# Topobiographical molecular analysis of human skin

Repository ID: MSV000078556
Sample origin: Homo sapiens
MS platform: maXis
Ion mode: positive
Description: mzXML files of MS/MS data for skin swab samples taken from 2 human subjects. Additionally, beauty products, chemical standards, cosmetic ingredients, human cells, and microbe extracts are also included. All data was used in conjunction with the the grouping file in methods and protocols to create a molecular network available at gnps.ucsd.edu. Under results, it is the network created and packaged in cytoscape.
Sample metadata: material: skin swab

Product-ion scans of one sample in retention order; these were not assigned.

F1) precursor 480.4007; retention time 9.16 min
# Major, > 15 %
180.038, 179.034, 161.030, 133.047, 111.000, 105.031
# Minor, ≤ 15 %
162.038, 151.049, 146.011, 144.994

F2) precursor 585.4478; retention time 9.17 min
# Major, > 15 %
412.200, 411.195
# Minor, ≤ 15 %
553.227, 397.182, 317.050, 295.065, 211.059, 164.091, 157.037, 133.043

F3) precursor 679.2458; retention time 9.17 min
# Major, > 15 %
677.335, 676.339, 365.990, 364.988, 336.967, 283.150
# Minor, ≤ 15 %
677.234, 676.213, 337.974, 284.148

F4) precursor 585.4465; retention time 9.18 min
# Major, > 15 %
553.001, 412.027, 411.028, 294.952, 230.935, 212.941
# Minor, ≤ 15 %
548.984, 224.927, 190.969, 116.997

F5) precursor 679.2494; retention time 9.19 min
# Major, > 15 %
676.067, 365.846, 364.841, 336.832, 283.036
# Minor, ≤ 15 %
677.064, 676.956, 366.849, 337.833, 285.032

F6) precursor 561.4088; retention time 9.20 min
# Major, > 15 %
558.986, 558.942, 523.000, 478.992, 371.931, 270.995, 243.972, 192.969, 145.997, 123.016

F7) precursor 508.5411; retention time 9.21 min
# Major, > 15 %
504.981, 465.006, 285.054, 284.067, 282.946, 264.918, 256.050, 224.060, 174.971, 123.018

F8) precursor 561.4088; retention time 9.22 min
# Major, > 15 %
558.953, 557.539, 541.019, 523.017, 521.025, 440.917, 262.048, 136.983, 110.955, 95.011

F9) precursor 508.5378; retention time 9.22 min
# Major, > 15 %
504.939, 474.093, 400.922, 269.036, 256.058, 236.919, 132.991, 114.982, 113.044, 90.979

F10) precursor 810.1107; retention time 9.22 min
# Major, > 15 %
808.036, 807.964, 806.910, 806.032, 365.841, 364.841, 284.036, 283.035, 173.014, 116.997

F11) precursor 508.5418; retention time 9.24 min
# Major, > 15 %
481.109, 466.192, 364.980, 256.191, 256.160, 214.132, 209.033, 177.104, 157.039, 100.035

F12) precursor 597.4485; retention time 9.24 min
# Major, > 15 %
412.197, 411.194, 293.060
# Minor, ≤ 15 %
296.075, 279.079, 277.071, 259.062, 183.028, 167.043, 131.030

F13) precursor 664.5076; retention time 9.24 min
# Major, > 15 %
662.214, 661.737, 661.582, 661.228, 655.732, 396.211, 269.134, 255.014, 233.083, 173.086

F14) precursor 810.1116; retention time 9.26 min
# Major, > 15 %
810.116, 808.574, 807.584, 806.577, 365.136, 284.267, 283.263, 173.151, 117.088, 115.109

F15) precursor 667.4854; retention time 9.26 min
# Major, > 15 %
667.485, 665.513, 665.008, 664.506, 656.002, 115.111
# Minor, ≤ 15 %
656.992, 233.169, 173.151, 117.092

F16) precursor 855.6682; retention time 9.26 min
# Major, > 15 %
855.664, 853.718, 853.619, 852.713, 515.371, 365.134, 284.264, 283.261, 173.149, 115.108

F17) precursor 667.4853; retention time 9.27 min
# Major, > 15 %
667.489, 665.511, 665.012, 664.513
# Minor, ≤ 15 %
656.503, 655.993, 325.200, 173.153, 117.091, 115.111

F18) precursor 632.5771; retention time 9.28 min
# Major, > 15 %
632.582, 615.555, 433.349, 284.265, 283.262
# Minor, ≤ 15 %
630.490, 629.458, 617.477, 255.230, 133.096

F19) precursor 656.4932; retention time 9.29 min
# Major, > 15 %
654.262, 653.260, 622.224, 412.198, 411.194, 402.072, 401.069, 379.098, 309.154
# Minor, ≤ 15 %
337.973

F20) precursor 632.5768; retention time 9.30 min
# Major, > 15 %
284.154, 283.148
# Minor, ≤ 15 %
630.215, 629.221, 615.300, 591.118, 515.149, 433.177, 357.083, 253.093

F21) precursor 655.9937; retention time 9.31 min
# Major, > 15 %
654.256, 653.258, 402.071, 401.069, 361.095, 337.969, 309.151, 231.100, 203.083, 173.082

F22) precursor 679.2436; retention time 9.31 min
# Major, > 15 %
676.333, 365.989, 364.987, 336.969, 283.147
# Minor, ≤ 15 %
677.675, 677.330, 677.264, 337.975, 284.150

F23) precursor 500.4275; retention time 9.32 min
# Major, > 15 %
486.215, 484.202, 483.206, 465.205, 323.198, 262.005, 232.991, 143.012, 109.059, 97.029

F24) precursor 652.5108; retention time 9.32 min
# Major, > 15 %
379.092, 361.089, 336.967, 267.052, 231.098, 173.084
# Minor, ≤ 15 %
649.268, 649.215, 337.972, 139.019

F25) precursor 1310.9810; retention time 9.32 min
# Major, > 15 %
1308.467, 1307.356, 1157.749, 707.249, 675.215, 637.183, 307.144, 149.070, 141.062, 115.070

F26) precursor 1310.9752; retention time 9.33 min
# Major, > 15 %
1310.990
# Minor, ≤ 15 %
1308.869, 731.541, 404.233, 365.123, 299.169, 193.085, 173.153, 167.107, 99.075

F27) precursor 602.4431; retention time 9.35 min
# Major, > 15 %
413.199, 412.198, 411.197, 317.044
# Minor, ≤ 15 %
364.985, 318.042, 261.003, 158.037, 107.041, 107.004

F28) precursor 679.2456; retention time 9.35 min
# Major, > 15 %
365.991, 364.989, 336.969, 283.148
# Minor, ≤ 15 %
679.239, 677.338, 676.333, 379.096, 337.973, 227.109

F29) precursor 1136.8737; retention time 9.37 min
# Major, > 15 %
310.158, 309.155
# Minor, ≤ 15 %
1134.353, 1133.271, 643.169, 525.144, 317.055, 311.159, 291.146, 97.061

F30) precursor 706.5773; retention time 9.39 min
# Major, > 15 %
365.994, 364.989
# Minor, ≤ 15 %
704.347, 703.350, 703.218, 323.163, 310.158, 309.156, 261.003, 233.079
